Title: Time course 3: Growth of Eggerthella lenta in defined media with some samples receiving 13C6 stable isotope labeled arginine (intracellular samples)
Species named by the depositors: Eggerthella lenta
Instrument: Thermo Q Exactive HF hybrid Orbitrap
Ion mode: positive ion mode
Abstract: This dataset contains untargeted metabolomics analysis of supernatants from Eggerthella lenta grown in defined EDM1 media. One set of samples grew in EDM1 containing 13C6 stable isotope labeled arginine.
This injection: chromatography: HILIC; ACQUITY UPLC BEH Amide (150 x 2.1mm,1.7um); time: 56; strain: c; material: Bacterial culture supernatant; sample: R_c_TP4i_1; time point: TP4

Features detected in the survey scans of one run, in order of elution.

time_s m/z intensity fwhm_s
552 91.0417 3.4e4 13
552 214.1418 1.2e5 7
552 214.9770 8.0e4 12
552 213.9770 4.6e4 12
553 60.0446 3.6e5 5
553 197.1679 1.0e5 15
553 118.0689 5.1e4 16
553 159.0266 4.7e4 16
554 214.2043 4.8e4 26
554 215.0775 4.7e4 9
554 116.9719 3.3e4 24
554 206.0668 3.1e4 12
554 95.0492 3.0e5 9
554 198.1768 2.4e5 5
554 453.7854 1.3e5 4
554 470.8122 1.1e5 5
554 471.7968 7.4e4 4
554 521.7736 5.5e4 6
554 159.1493 3.3e4 6
554 242.8739 3.2e4 3
554 488.8234 3.1e4 7
555 114.0915 3.2e5 50
555 86.0601 1.3e5 42
555 492.8168 8.6e4 5
555 512.8232 7.1e4 5
555 139.0503 5.3e4 41
556 70.0653 1.7e5 3
556 196.1790 1.6e5 19
556 92.0370 1.4e5 5
556 303.8842 5.9e4 6
556 158.9615 4.4e4 3
556 186.9566 3.1e4 9
557 158.0200 6.2e4 9
557 213.8675 5.7e4 12
557 261.9177 4.5e4 31
557 158.0212 4.1e4 5
558 214.1501 2.2e5 3
558 220.8915 7.3e4 22
558 236.9569 6.3e4 13
558 392.8219 4.2e4 8
559 90.0551 3.8e5 3
559 197.1676 8.7e4 5
559 562.8461 4.5e4 9
559 98.9614 3.5e4 38
559 355.8557 3.5e4 8
559 208.1804 3.4e4 11
559 451.7904 3.4e4 7
559 118.0705 3.3e4 13
559 238.9275 3.2e4 6
559 106.0498 3.2e4 4
559 73.0889 3.1e4 7
560 214.0534 6.7e4 10
560 272.8627 5.7e4 9
560 218.0912 5.2e4 102
560 100.0775 3.2e4 8
561 60.0446 3.8e5 3
561 196.1804 1.9e5 15
561 86.0601 1.3e5 3
561 234.9560 8.5e4 12
561 370.8398 8.2e4 9
561 121.9663 7.5e4 13
561 348.8578 6.9e4 7
561 198.1961 6.9e4 20
561 293.9078 4.4e4 7
561 195.1228 4.4e4 16
561 513.8194 3.8e4 5
561 181.9881 3.5e4 5
561 332.9337 3.3e4 5
561 106.0497 3.3e4 5
562 114.0914 3.2e5 12
562 196.1592 2.2e5 193
562 291.9069 1.5e5 9
562 231.1106 1.5e5 7
562 124.0871 1.3e5 59
562 103.9556 1.1e5 15
562 231.1029 8.6e4 100
562 145.9856 5.5e4 13
562 628.3840 5.0e4 26
562 223.0545 4.2e4 3
562 218.0844 3.6e4 25
562 170.1175 3.3e4 50
562 120.0657 1.8e5 62
562 313.8893 5.2e4 9
562 133.0319 3.1e4 42
563 142.9482 2.7e5 11
563 88.0758 1.9e5 12
563 193.9297 1.2e5 15
563 262.9076 8.4e4 9
563 196.1836 7.9e4 27
563 105.9539 5.7e4 14
563 200.0745 4.6e4 18
563 123.9644 4.2e4 13
564 60.0446 3.7e5 4
564 198.1814 1.7e5 6
564 216.0806 1.3e5 6
564 220.1703 4.6e4 46
564 126.0551 4.0e4 13
564 135.1017 3.8e4 41
564 215.1519 3.4e4 7
565 110.0714 1.5e5 4
566 198.1769 2.6e5 16
566 180.1354 9.5e4 4
566 329.0160 4.6e4 7
566 95.0604 3.4e4 3
566 73.0889 3.2e4 14
566 120.1035 3.2e5 17
566 78.0422 6.8e4 8
566 209.0923 4.9e4 34
566 584.8587 4.7e4 6
567 371.2130 2.5e5 3
567 523.3425 1.2e5 3
567 403.1504 1.0e5 4
567 447.2076 7.4e4 3
567 275.0439 7.3e4 5
567 114.1026 6.2e4 5
567 405.1505 5.0e4 3
568 70.0652 3.9e5 8
568 87.0917 3.3e5 5
568 112.0869 1.0e5 5
568 157.1085 9.3e4 5
568 60.0558 8.6e4 5
568 129.1135 6.8e4 4
568 196.1192 6.7e4 29
568 74.0239 6.0e4 3
568 219.0481 5.7e4 53
568 182.1905 5.6e4 22
568 274.0358 5.3e4 3
568 87.0793 4.4e4 4
568 501.1275 4.2e4 4
568 94.0652 3.5e4 15
568 131.1292 3.3e4 4
568 175.0748 2.2e5 6
568 174.4699 8.4e4 5
568 567.1673 3.5e4 4
569 214.0298 2.9e5 15
569 327.0156 1.1e5 6
569 175.7713 8.1e4 5
569 219.0834 7.7e4 6
569 179.0903 4.7e4 3
569 446.9745 3.2e4 5
569 295.0780 1.8e5 8
569 196.1206 5.8e4 23
570 196.1560 9.5e4 50
570 424.9926 6.5e4 5
570 200.0744 5.5e4 14
570 348.9975 3.2e4 5
570 117.0659 3.1e4 27
571 60.0446 3.8e5 7
571 87.0917 3.4e5 4
571 75.0999 1.7e5 10
571 150.0584 1.6e5 141
571 74.0601 1.4e5 36
571 196.1657 3.6e5 12
571 142.9482 1.8e5 6
571 136.0619 1.7e5 56
571 86.0601 1.3e5 11
571 216.0807 1.1e5 4
571 198.1959 6.1e4 4
571 228.2319 3.9e4 12
571 151.0966 3.3e4 4
571 540.3315 3.2e4 4
571 100.0782 3.2e4 10
572 130.0864 3.5e5 7
572 95.0492 3.5e5 25
572 193.9298 1.0e5 13
572 169.0947 8.0e4 3
572 119.0856 6.8e4 91
572 150.1126 5.1e4 9
572 370.8402 4.1e4 3
572 200.1641 3.4e4 5
573 114.0915 3.3e5 19
573 84.0809 1.3e5 12
573 197.1679 9.0e4 13
573 584.3581 9.0e4 6
573 291.9069 7.9e4 5
573 234.9564 7.6e4 25
573 214.0523 7.6e4 17
573 195.1234 5.2e4 7
573 215.0774 4.9e4 3
573 218.0843 3.9e4 5
573 178.0352 3.7e4 23
573 293.9078 3.6e4 3
573 166.0978 3.3e4 12
573 80.0495 3.2e4 10
573 196.1616 2.5e5 17
573 198.1771 2.4e5 15
573 105.0448 2.2e5 41
573 111.0918 1.6e5 58
574 87.0918 3.3e5 4
574 214.1450 2.9e5 10
574 214.0637 1.5e5 8
575 138.1142 1.7e5 3
575 75.0999 1.5e5 8
575 121.0875 1.5e5 4
575 100.1122 1.5e5 81
575 134.0944 1.1e5 3
575 215.1050 9.6e4 4
575 196.2201 6.4e4 29
575 214.2119 4.5e4 17
575 417.0843 4.3e4 3
575 373.0154 3.8e4 3
575 150.1278 3.8e4 28
575 404.9531 3.4e4 4
575 97.0762 1.4e5 4
575 233.0223 1.1e5 4
575 284.9936 1.0e5 4
575 177.0614 9.2e4 4
575 382.9709 5.3e4 3
575 235.0222 5.3e4 6
576 155.0791 2.8e5 4
576 275.0378 8.0e4 4
576 196.1837 7.4e4 4
576 286.9939 7.0e4 4
576 198.1960 6.5e4 11
576 255.0047 3.9e4 4
576 188.1290 3.7e4 6
576 308.9765 3.6e4 4
576 142.0978 3.1e4 5
577 215.0807 8.8e4 12
577 306.9757 5.4e4 4
577 196.1524 5.2e4 8
577 140.9618 4.4e4 46
577 149.0234 3.6e4 8
577 140.9959 1.2e5 10
578 218.0844 3.8e4 14
579 60.0446 3.6e5 12
579 98.9614 8.4e4 20
579 161.9698 7.6e4 12
579 192.1018 4.2e4 23
579 126.9676 4.0e4 5
579 195.9313 3.9e4 10
579 163.9651 3.5e4 31
579 125.9724 3.3e4 12
580 145.9546 1.3e5 10
580 139.9881 2.5e5 18
580 198.1814 1.4e5 5
580 236.9568 1.0e5 11
580 142.9913 7.1e4 13
580 64.0159 5.9e4 27
580 188.9792 4.7e4 18
582 214.0703 3.4e5 3
582 214.0601 1.5e5 5
582 197.1674 5.7e4 4
582 196.1447 3.1e4 3
583 141.9835 8.5e4 18
583 116.9720 7.5e4 17
583 200.0747 4.8e4 3
584 143.9592 2.8e5 12
584 231.1030 7.7e4 26
584 214.1260 6.5e4 12
584 214.0498 5.9e4 7
584 196.1170 4.9e4 5
584 293.9080 4.4e4 7
584 118.9675 4.1e4 8
584 73.0890 3.5e4 12
584 100.9569 3.3e4 10
584 95.0492 3.7e5 6
584 214.1089 3.2e5 6
584 87.0918 3.2e5 14
584 214.0671 2.3e5 4
584 140.9961 1.7e5 23
584 103.9557 1.4e5 6
584 105.9539 6.2e4 6
584 78.0423 6.0e4 12
584 114.9564 5.7e4 13
584 220.8915 5.7e4 15
584 196.1872 4.5e4 10
584 132.1045 4.2e4 8
584 238.9520 4.2e4 7
584 151.0965 3.6e4 32
584 628.3847 3.5e4 4
584 94.0653 3.4e4 16
584 88.0216 3.3e4 8
585 123.9645 4.1e4 15
586 196.1783 1.5e5 12
586 470.8125 7.5e4 16
586 196.1521 6.4e4 12
587 214.1121 2.3e5 4
587 512.8231 4.7e4 13
587 206.0668 3.2e4 3
587 145.9856 6.1e4 19
587 288.1967 3.4e4 9
588 214.0332 3.1e5 5
588 198.1769 2.6e5 15
588 103.9556 1.4e5 10
588 216.0805 1.2e5 10
588 78.0422 6.1e4 3
588 216.0737 6.0e4 14
588 471.7965 4.2e4 24
588 214.3113 3.1e4 5
589 261.9177 3.9e4 6
589 196.1657 4.1e5 10
589 95.0492 3.7e5 4
589 88.0758 2.2e5 25
589 61.0399 1.2e5 118
589 213.9722 4.6e4 14
590 462.1475 4.2e4 56
590 495.8145 3.8e4 25
591 87.0917 3.6e5 4
591 132.1044 4.7e4 9
591 201.9763 4.7e4 17
591 164.9300 3.5e4 13
591 90.9767 3.5e4 13
591 89.1073 3.2e4 4
591 492.8174 5.6e4 14
592 214.1442 2.3e5 8
593 105.0448 1.8e5 9
593 128.0819 3.8e4 79
593 199.9753 3.4e4 6
593 121.9662 8.5e4 10
593 171.1128 3.2e4 18
594 214.0532 7.9e4 12
595 87.0918 3.5e5 16
595 263.0134 5.2e4 3
595 223.0544 3.1e4 13
595 113.9638 1.2e5 31
595 215.0772 4.7e4 16
596 214.0567 9.5e4 32
597 70.0652 1.9e5 12
597 142.9388 8.6e4 5
597 198.1957 6.7e4 22
597 181.9881 4.9e4 23
597 196.1797 1.9e5 23
597 198.1941 7.0e4 14
597 562.3443 6.8e4 10
597 220.1704 6.3e4 27
597 234.9478 5.9e4 6
597 160.0310 3.6e4 57
598 196.1782 2.2e5 8
598 120.0656 1.5e5 18
598 231.1302 6.5e4 4
598 196.1526 5.5e4 14
598 540.3317 4.6e4 25
599 628.3833 4.4e4 12
599 74.0601 1.6e5 11
599 158.0194 5.6e4 6
600 198.1768 2.2e5 5
600 214.0486 8.8e4 9
600 214.1264 8.5e4 16
600 213.9723 4.7e4 7
601 214.1436 2.0e5 3
601 86.0601 1.9e5 37
601 213.2078 1.1e5 27
601 214.9771 9.9e4 10
601 214.0603 9.9e4 6
601 119.0856 6.5e4 7
601 78.0422 6.0e4 5
601 133.0318 4.0e4 50
601 228.2318 3.7e4 14
603 101.0791 1.3e5 112
603 214.0397 6.0e4 10
603 185.9886 3.2e4 5
604 214.1089 3.4e5 23
604 214.0532 8.3e4 6
604 159.0263 5.3e4 3
604 214.0433 4.5e4 12
604 227.2198 4.1e4 8
604 214.0337 3.6e5 7
604 214.2038 6.0e4 27
604 195.1228 4.9e4 29
605 214.0705 3.6e5 14
605 151.0354 1.9e5 26
605 215.0807 1.1e5 5
605 214.0476 5.5e4 6
606 140.9618 9.3e4 35
606 159.0264 5.0e4 5
606 606.8724 4.4e4 28
606 196.1657 4.0e5 8
606 105.0448 2.3e5 35
606 214.0567 1.0e5 6
606 216.0736 6.1e4 33
606 185.9833 4.9e4 27
607 231.1108 1.3e5 6
607 216.0806 1.2e5 5
607 214.1192 1.2e5 5
607 196.1560 1.0e5 29
607 78.0422 5.9e4 9
607 213.9745 5.4e4 24
607 214.3126 3.9e4 11
607 197.1656 3.6e4 7
607 223.0545 3.2e4 3
608 114.0663 1.3e5 26
608 128.0194 9.4e4 23
608 196.2200 6.5e4 40
608 196.1870 5.8e4 17
608 234.9563 3.7e4 5
609 198.1769 2.4e5 15
609 214.0671 2.3e5 9
609 110.0088 1.6e5 19
609 197.1678 1.0e5 31
609 119.0856 7.3e4 3
609 343.2123 5.0e4 46
609 220.8917 3.5e4 5
610 231.1029 7.9e4 31
610 74.0601 1.6e5 17
610 650.3974 3.2e4 17
611 61.0398 1.6e5 20
612 215.0772 5.1e4 15
612 214.1120 2.4e5 6
612 196.1519 5.1e4 8
